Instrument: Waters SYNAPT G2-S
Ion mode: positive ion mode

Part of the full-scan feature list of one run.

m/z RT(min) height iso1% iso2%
178.050 3.03 2.4e3 11 13
206.044 3.04 2.4e4 10 2
372.237 3.04 2.5e3 16 -
182.067 3.04 2.4e3 - -
332.330 3.08 1.9e4 - -
304.299 3.08 4.1e3 - -
333.333 3.13 4.7e3 18 -
280.165 3.15 8.3e3 17 -
257.080 3.15 6.8e3 18 -
180.100 3.15 3.8e3 18 -
433.111 3.16 2.8e3 25 -
158.118 3.20 5.9e5 7 -
209.055 3.20 3.0e3 14 -
222.097 3.21 4.0e3 10 -
315.227 3.23 4.4e3 18 -
120.081 3.26 4.0e3 10 -
503.116 3.28 3.5e3 30 10
301.211 3.31 3.3e3 21 -
251.140 3.33 2.5e3 - -
204.071 3.33 2.4e3 - -
285.075 3.36 3.4e3 22 -
461.106 3.36 3.2e3 19 -
431.096 3.38 1.5e4 22 -
255.064 3.38 1.2e4 14 -
475.157 3.41 1.2e4 19 9
104.071 3.41 4.8e3 11 -
122.081 3.43 5.3e4 5 2
505.167 3.43 7.8e3 23 7
202.118 3.45 4.2e3 - -
279.133 3.45 4.1e3 19 -
254.069 3.45 2.4e3 - -
271.059 3.47 2.0e4 14 -
330.058 3.47 1.4e4 12 -
257.080 3.47 9.0e3 18 -
273.075 3.47 6.9e3 19 -
220.117 3.47 6.0e3 12 -
171.076 3.47 6.0e3 8 6
165.054 3.47 3.2e3 - -
350.122 3.47 2.8e3 - -
477.101 3.47 2.6e3 28 -
125.071 3.47 2.3e3 - -
112.076 3.47 2.3e3 - -
447.090 3.48 3.0e3 34 -
340.102 3.50 1.2e4 15 -
164.070 3.50 6.9e3 9 -
301.211 3.50 6.0e3 - -
118.086 3.53 1.9e4 6 -
150.077 3.53 1.2e4 7 -
282.119 3.53 1.0e4 13 3
150.055 3.53 3.2e3 9 57
326.086 3.53 3.0e3 15 -
139.050 3.53 2.7e3 9 -
165.102 3.55 3.8e4 9 -
493.279 3.55 5.4e3 28 -
127.039 3.60 2.4e4 7 -
240.108 3.60 2.9e3 17 -
303.070 3.61 7.3e3 17 3
132.102 3.61 5.9e3 - -
226.143 3.61 3.7e3 19 -
110.060 3.61 3.4e3 8 -
501.064 3.63 1.8e4 - -
179.117 3.63 6.2e3 - -
287.196 3.65 1.5e4 15 1
376.050 3.65 1.5e4 9 15
751.091 3.65 1.3e4 35 30
503.061 3.65 3.4e3 - -
144.102 3.67 9.3e5 6 -
251.036 3.67 1.7e4 - -
626.078 3.67 1.4e4 20 22
813.598 3.67 3.4e3 52 -
148.133 3.70 5.2e3 - -
104.107 3.72 2.6e4 6 -
126.022 3.73 3.1e4 4 5
688.584 3.73 3.3e3 - -
502.066 3.73 2.4e3 - -
195.113 3.75 1.9e4 11 -
242.186 3.75 3.0e3 - -
108.011 3.77 4.3e3 4 -
176.164 3.81 2.6e4 10 -
126.091 3.81 2.1e4 8 -
171.149 3.81 2.6e3 17 -
137.071 3.90 2.7e5 6 -
360.361 3.93 3.7e3 31 -
140.071 3.95 4.9e4 6 1
332.330 3.97 1.4e4 - -
211.107 3.97 3.9e3 - -
142.123 4.00 1.6e4 8 -
158.117 4.00 4.1e3 - -
132.102 4.02 1.8e4 6 -
346.221 4.04 4.3e3 19 -
304.299 4.04 3.7e3 34 -
254.160 4.04 2.8e3 - -
212.102 4.08 5.6e3 10 -
260.148 4.10 3.8e3 15 -
138.055 4.13 2.9e5 6 1
229.154 4.17 2.4e4 11 -
160.097 4.19 8.2e3 9 -
230.185 4.19 7.7e3 12 -
204.123 4.19 6.3e3 12 -
333.333 4.19 3.8e3 - -
141.066 4.19 3.3e3 - -
174.112 4.19 2.7e3 15 -
109.076 4.20 1.1e4 7 -
126.102 4.22 5.7e3 - -
182.057 4.24 3.4e3 - -
198.052 4.24 3.0e3 - -
527.872 4.24 2.9e3 - -
364.903 4.25 1.4e4 5 27
267.110 4.25 5.0e3 12 -
225.969 4.25 2.6e3 - -
201.933 4.27 3.3e4 2 15
756.808 4.27 5.7e3 16 65
560.856 4.27 2.8e3 11 52
658.832 4.27 2.6e3 14 55
299.909 4.29 1.4e4 - -
397.886 4.29 1.2e4 - -
399.884 4.29 4.3e3 - -
301.907 4.29 3.1e3 8 -
691.815 4.31 3.7e4 11 -
593.839 4.31 1.8e4 11 48
495.862 4.31 1.2e4 7 43
695.812 4.31 3.9e3 11 -
694.816 4.31 2.6e3 - -
791.791 4.33 2.4e3 - -
122.071 4.35 4.3e3 - -
144.048 4.35 3.4e3 - -
234.917 4.45 1.8e5 3 17
136.940 4.45 1.6e5 2 11
724.799 4.45 3.1e4 13 60
336.890 4.45 6.0e3 - -
434.866 4.45 3.4e3 - -
528.846 4.47 3.5e5 7 41
332.893 4.47 2.9e5 4 23
626.823 4.47 2.9e5 9 48
430.869 4.47 9.8e4 6 30
822.775 4.47 5.6e4 12 62
630.819 4.47 2.4e4 10 11
532.843 4.47 2.0e4 - -
826.773 4.47 9.2e3 16 18
728.796 4.47 4.3e3 19 13
693.814 4.51 2.1e4 - -
789.792 4.51 4.0e3 - -
756.809 4.52 1.2e4 - -
758.807 4.52 6.6e3 - -
560.856 4.52 5.5e3 - -
658.833 4.52 5.0e3 - -
660.832 4.52 2.8e3 - -
562.854 4.52 2.8e3 - -
201.933 4.54 5.2e4 2 15
625.849 4.54 4.7e3 9 54
462.880 4.54 4.0e3 - -
264.998 4.54 3.3e3 10 16
723.825 4.54 2.5e3 - -
364.903 4.56 3.6e4 5 27
527.872 4.56 8.5e3 10 49
690.842 4.56 7.1e3 14 53
204.123 4.62 2.2e4 10 -
326.947 4.62 2.5e3 8 21
451.960 4.62 2.4e3 17 27
229.154 4.65 5.1e3 17 -
332.330 4.67 7.0e3 30 -
288.991 4.67 3.0e3 - -
241.154 4.67 2.3e3 19 -
355.262 4.69 2.5e3 25 -
174.123 4.71 6.4e4 7 -
126.022 4.71 2.1e4 4 6
414.005 4.71 6.7e3 - -
539.019 4.71 5.9e3 18 30
248.148 4.71 4.0e3 15 -
163.977 4.71 4.0e3 - -
376.049 4.71 3.3e3 - -
827.003 4.71 2.7e3 36 -
251.036 4.72 4.1e3 8 10
311.159 4.72 2.3e3 16 -
789.047 4.74 4.4e3 19 37
108.011 4.74 3.6e3 5 -
501.063 4.74 3.0e3 - -
230.124 4.76 4.5e3 11 -
188.102 4.76 2.5e3 - -
773.072 4.79 6.1e3 5 -
811.028 4.79 2.4e3 - -
148.004 4.81 3.8e3 - -
398.030 4.81 3.3e3 - -
316.981 4.83 2.1e4 - -
174.050 4.83 8.9e3 - -
185.959 4.83 6.3e3 - -
169.985 4.84 6.4e4 3 4
333.991 4.84 4.1e4 6 -
251.988 4.84 1.9e4 - -
398.983 4.84 1.4e4 - -
480.986 4.84 7.3e3 - -
338.055 4.84 4.7e3 - -
595.972 4.84 3.2e3 13 -
584.063 4.84 2.8e3 - -
349.964 4.84 2.7e3 - -
579.998 4.87 4.6e4 12 6
497.995 4.87 2.0e4 11 -
826.006 4.87 1.9e4 20 6
662.001 4.87 1.8e4 15 7
744.003 4.87 1.7e4 16 -
